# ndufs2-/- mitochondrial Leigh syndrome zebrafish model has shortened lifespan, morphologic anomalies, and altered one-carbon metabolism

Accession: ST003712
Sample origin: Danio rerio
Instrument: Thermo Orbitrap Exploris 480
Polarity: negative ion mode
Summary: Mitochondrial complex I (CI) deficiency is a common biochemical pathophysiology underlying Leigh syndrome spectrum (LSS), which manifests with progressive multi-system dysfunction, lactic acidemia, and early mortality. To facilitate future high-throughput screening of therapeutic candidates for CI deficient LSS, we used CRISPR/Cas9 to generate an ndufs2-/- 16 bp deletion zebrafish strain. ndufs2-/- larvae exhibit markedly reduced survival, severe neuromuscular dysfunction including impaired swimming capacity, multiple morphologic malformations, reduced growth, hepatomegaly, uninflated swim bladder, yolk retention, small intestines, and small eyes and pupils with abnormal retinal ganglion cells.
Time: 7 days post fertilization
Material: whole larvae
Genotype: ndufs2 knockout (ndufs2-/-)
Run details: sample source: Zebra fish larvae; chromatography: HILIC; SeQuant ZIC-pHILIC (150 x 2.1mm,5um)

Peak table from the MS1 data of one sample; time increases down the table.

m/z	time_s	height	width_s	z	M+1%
262.956	726	1.7e5	57	-	-
285.272	727	2.1e5	21	-	-
130.088	729	1.6e6	10	-	-
114.934	729	2.5e5	11	-	-
284.268	732	1.9e6	7	-	-
141.017	732	1.9e6	7	-	-
112.938	732	1.0e6	9	-	-
232.980	732	1.8e5	59	-	-
179.015	735	1.7e6	13	-	-
407.006	735	1.5e5	16	-	-
388.893	735	1.5e5	55	-	-
112.052	736	2.0e6	7	-	-
406.903	736	5.8e5	17	1	17
112.938	737	1.4e6	6	-	-
111.009	737	1.3e6	6	-	-
193.024	737	4.1e5	29	-	-
401.983	737	2.3e5	9	-	-
386.009	737	1.8e5	7	-	-
147.030	737	1.6e5	17	-	-
483.986	737	1.5e5	6	-	-
284.042	739	2.3e6	4	-	-
196.062	739	2.2e6	6	-	-
179.015	739	1.8e6	14	1	7
87.009	739	5.4e5	89	-	-
294.994	739	4.7e5	17	-	-
270.102	739	2.8e5	280	-	-
320.056	740	1.1e6	13	-	-
434.008	740	8.0e5	7	-	-
302.046	740	4.8e5	16	-	-
143.072	740	2.3e5	42	-	-
586.219	740	1.8e5	7	-	-
372.972	740	1.8e5	9	-	-
477.965	740	1.7e5	7	-	-
401.978	740	1.6e5	10	-	-
420.988	742	1.0e6	9	1	42
440.009	742	6.0e5	14	-	-
85.005	742	4.2e5	168	-	-
328.049	742	4.0e5	19	-	-
535.997	742	3.5e5	10	-	-
663.103	742	3.2e5	14	-	-
717.046	742	2.5e5	19	1	53
709.056	742	2.2e5	19	-	-
685.085	742	1.9e5	17	-	-
305.060	742	1.8e5	16	-	-
210.992	743	1.2e6	10	-	-
417.994	743	5.0e5	9	-	-
258.063	743	4.5e5	16	-	-
1006.168	743	4.0e5	13	-	-
359.022	743	3.3e5	23	-	-
984.186	743	3.2e5	9	-	-
702.075	743	2.8e5	19	-	-
418.031	743	2.6e5	13	-	-
226.777	743	2.6e5	20	-	-
185.119	743	2.5e5	189	-	-
1044.124	743	2.4e5	17	-	-
293.998	743	2.0e5	21	-	-
285.272	743	2.0e5	7	-	-
1000.160	743	1.6e5	10	-	-
1008.144	743	1.5e5	13	-	-
242.059	743	1.5e5	17	-	-
155.002	745	1.3e6	14	-	-
172.062	745	1.2e6	11	-	-
424.037	745	1.0e6	20	1	16
159.528	745	6.7e5	11	-	-
362.032	745	6.1e5	17	-	-
380.030	745	5.0e5	13	-	-
242.056	745	3.7e5	14	-	-
362.019	745	3.7e5	13	-	-
110.024	745	3.3e5	16	-	-
80.016	745	2.9e5	14	-	-
254.982	745	2.2e5	7	-	-
402.054	745	2.0e5	14	-	-
665.079	745	2.0e5	10	-	-
491.016	745	1.8e5	13	-	-
122.025	745	1.8e5	46	-	-
238.034	745	1.6e5	17	-	-
80.016	745	1.6e5	17	-	-
679.089	746	2.2e6	14	1	24
685.098	746	1.8e6	20	1	28
665.092	746	1.1e6	14	1	27
321.060	746	9.5e5	11	-	-
1022.142	746	3.5e5	13	1	66
157.062	746	1.9e5	13	-	-
152.072	746	1.9e5	20	-	-
130.088	747	1.8e6	20	-	-
320.058	747	1.5e6	12	-	-
320.057	747	1.4e6	17	-	-
701.072	747	1.2e6	20	-	-
687.074	747	7.1e5	17	1	28
707.080	747	6.5e5	23	-	-
302.047	747	6.2e5	13	-	-
302.048	747	6.1e5	12	-	-
502.014	747	5.1e5	20	-	-
320.053	747	4.1e5	11	-	-
703.048	747	3.3e5	14	-	-
303.050	747	3.3e5	19	-	-
198.041	747	2.6e5	17	-	-
302.060	747	2.5e5	19	-	-
423.041	747	2.2e5	20	-	-
110.940	747	1.8e5	30	-	-
417.323	747	1.5e5	36	-	-
1046.100	747	1.5e5	16	-	-
318.981	747	1.4e5	20	-	-
112.052	749	2.2e6	13	-	-
358.019	749	2.1e6	24	-	-
111.009	749	1.4e6	13	-	-
110.025	749	1.3e6	17	-	-
88.041	749	1.1e6	50	-	-
134.048	749	3.7e5	67	-	-
217.055	749	3.3e5	13	-	-
320.075	749	2.4e5	13	-	-
240.048	749	2.2e5	12	-	-
366.003	749	2.1e5	20	-	-
360.017	749	2.0e5	20	-	-
147.030	749	2.0e5	44	-	-
1028.150	749	1.9e5	13	-	-
214.073	749	1.8e5	14	-	-
302.043	749	1.7e5	17	-	-
101.025	750	1.1e6	57	-	-
117.020	750	9.5e5	93	-	-
344.021	750	4.0e5	19	-	-
173.010	750	3.8e5	27	-	-
124.041	750	3.4e5	125	-	-
285.272	750	2.1e5	7	-	-
242.031	750	1.9e5	13	-	-
725.030	750	1.8e5	20	-	-
166.023	752	3.6e5	42	-	-
215.068	752	1.5e5	19	-	-
179.015	753	2.1e6	13	-	-
112.986	753	8.4e5	123	-	-
112.052	755	1.8e6	9	-	-
281.249	755	8.1e5	96	-	-
723.054	755	7.0e5	23	1	27
490.127	755	5.8e5	11	-	-
745.036	755	2.8e5	10	1	25
255.236	755	2.5e5	9	-	-
287.111	755	2.4e5	21	-	-
512.109	755	2.3e5	11	-	-
247.089	755	2.0e5	20	-	-
761.010	755	1.8e5	10	-	-
440.022	755	1.7e5	29	-	-
510.133	755	1.5e5	9	-	-
256.237	756	1.9e6	23	1	9
227.102	756	6.8e5	10	-	-
364.027	756	6.6e5	17	1	12
380.001	756	5.9e5	17	1	13
739.028	756	2.7e5	23	-	-
315.163	756	2.1e5	9	-	-
205.078	756	1.9e5	17	-	-
477.978	756	1.7e5	11	-	-
265.099	756	1.5e5	11	-	-
196.977	757	5.4e5	11	-	-
146.096	757	2.7e5	14	-	-
401.983	757	2.1e5	14	-	-
306.077	757	1.8e5	37	-	-
462.004	757	1.6e5	29	-	-
285.272	757	1.6e5	11	-	-
386.009	757	1.6e5	14	-	-
319.064	759	6.6e5	6	-	-
313.187	759	6.2e5	9	-	-
293.177	759	4.1e5	128	-	-
149.010	759	3.6e5	33	-	-
309.172	759	2.2e5	96	1	24
243.076	759	2.2e5	21	-	-
185.091	759	2.2e5	20	-	-
343.995	759	2.1e5	14	-	-
767.018	759	1.6e5	16	-	-
457.021	760	2.7e5	19	-	-
208.065	760	1.9e5	22	-	-
265.058	760	1.7e5	19	-	-
176.057	762	1.7e5	32	-	-
208.935	763	9.1e5	70	-	-
265.149	763	5.0e5	123	1	16
134.048	763	3.4e5	115	-	-
210.932	763	3.3e5	67	-	-
192.912	763	2.6e5	85	-	-
286.913	763	2.1e5	76	-	-
327.182	763	2.0e5	60	-	-
232.980	763	1.5e5	9	-	-
224.166	765	1.7e5	52	-	-
154.063	766	3.4e5	37	-	-
227.102	767	7.1e5	17	-	-
112.052	769	2.0e6	19	-	-
277.003	772	1.5e5	17	-	-
272.884	775	1.3e6	26	-	-
350.861	775	1.8e5	29	-	-
256.237	776	1.6e6	6	-	-
195.907	776	6.2e5	70	-	-
174.955	776	1.8e5	9	-	-
196.903	776	1.8e5	63	-	-
235.954	776	1.7e5	95	-	-
179.015	778	2.2e6	24	-	-
221.025	778	1.7e6	54	-	-
154.948	779	5.7e5	110	-	-
341.193	779	3.6e5	16	1	15
273.884	779	2.3e5	44	-	-
225.005	779	1.9e5	11	-	-
257.972	780	1.8e6	13	-	-
232.925	780	5.9e5	44	-	-
173.958	780	3.3e5	80	1	15
131.083	782	3.6e5	19	-	-
122.025	782	1.8e5	20	-	-
128.036	783	2.3e6	6	-	-
256.237	783	1.6e6	7	-	-
255.108	783	9.4e5	22	1	8
369.199	783	3.3e5	13	1	15
231.064	783	1.9e5	22	-	-
271.082	783	1.6e5	17	-	-
178.015	785	3.9e5	20	-	-
232.980	785	2.6e5	103	-	-
174.955	785	1.8e5	9	-	-
258.975	785	1.6e5	17	-	-
284.269	786	1.9e6	9	-	-
270.009	786	1.7e5	17	-	-
101.025	788	9.2e5	23	-	-
156.991	788	8.4e5	76	-	-
505.980	788	3.6e5	17	-	-
388.893	788	1.8e5	99	-	-
112.052	789	2.0e6	22	-	-
252.487	789	1.9e5	14	-	-
225.005	796	2.1e5	11	-	-
238.892	798	3.7e5	19	-	-
137.004	799	5.1e5	113	-	-
141.017	805	2.0e6	49	-	-
221.025	805	1.8e6	22	-	-
406.903	805	5.2e5	118	1	28
328.926	805	4.9e5	43	-	-
256.237	806	1.7e6	7	-	-
187.121	806	5.3e5	20	1	11
128.036	808	2.3e6	19	-	-
284.269	808	1.7e6	6	-	-
101.025	809	8.1e5	11	-	-
156.991	809	7.9e5	6	-	-
99.007	809	5.5e5	116	-	-
137.004	809	5.5e5	6	-	-
214.982	812	3.7e5	63	-	-
256.237	815	1.6e6	13	-	-
449.106	815	2.0e5	16	-	-
221.025	816	2.0e6	20	-	-
201.026	816	8.9e5	87	-	-
256.992	816	4.5e5	110	-	-
94.993	816	1.8e5	67	-	-
262.956	816	1.5e5	89	-	-
284.269	821	1.6e6	7	-	-
201.026	822	8.3e5	9	-	-
112.986	822	6.8e5	30	-	-
122.025	822	1.6e5	17	-	-
112.052	823	1.8e6	33	-	-
156.991	823	8.4e5	7	-	-
137.004	825	6.3e5	14	-	-
281.249	826	7.7e5	29	-	-
256.237	828	1.6e6	10	-	-
171.103	828	3.4e5	60	1	14
285.272	828	2.1e5	103	-	-
128.036	829	2.2e6	46	-	-
101.025	829	9.2e5	23	-	-
256.237	831	1.6e6	22	-	-
155.002	831	1.0e6	39	-	-
201.026	832	8.9e5	43	-	-
137.004	832	6.3e5	11	-	-
172.971	832	1.9e5	110	-	-
328.926	835	5.6e5	49	-	-
221.025	836	2.1e6	13	-	-
122.025	836	1.5e5	11	-	-
117.020	839	6.3e5	17	-	-
118.051	839	5.3e5	33	-	-
87.009	839	3.9e5	63	-	-
156.991	841	8.6e5	24	-	-
165.020	844	2.2e6	12	-	-
292.959	845	2.9e5	95	-	-
112.052	846	1.6e6	19	-	-
214.982	846	4.3e5	47	-	-
128.011	848	2.3e6	19	-	-
101.025	848	8.2e5	10	-	-
263.036	848	1.8e5	96	-	-
256.237	849	1.5e6	9	-	-
112.986	851	7.3e5	23	-	-
117.020	851	6.7e5	26	-	-
96.970	851	6.2e5	22	-	-
250.948	852	2.6e5	105	-	-
141.017	855	2.2e6	6	-	-
221.025	855	2.1e6	19	-	-
256.237	855	1.6e6	9	-	-
281.249	855	6.4e5	29	-	-
122.025	855	1.4e5	20	-	-
155.002	858	9.7e5	24	-	-
99.009	858	2.6e5	23	-	-
137.004	859	6.1e5	30	-	-
128.011	861	2.1e6	6	-	-
101.025	865	8.8e5	9	-	-
256.992	865	5.2e5	19	-	-
156.991	866	8.5e5	7	-	-
222.029	866	1.6e5	95	-	-
128.011	868	2.3e6	9	-	-
165.020	868	2.2e6	4	-	-
112.052	868	1.7e6	12	-	-
151.062	868	3.5e5	284	-	-
126.031	868	3.4e5	16	-	-
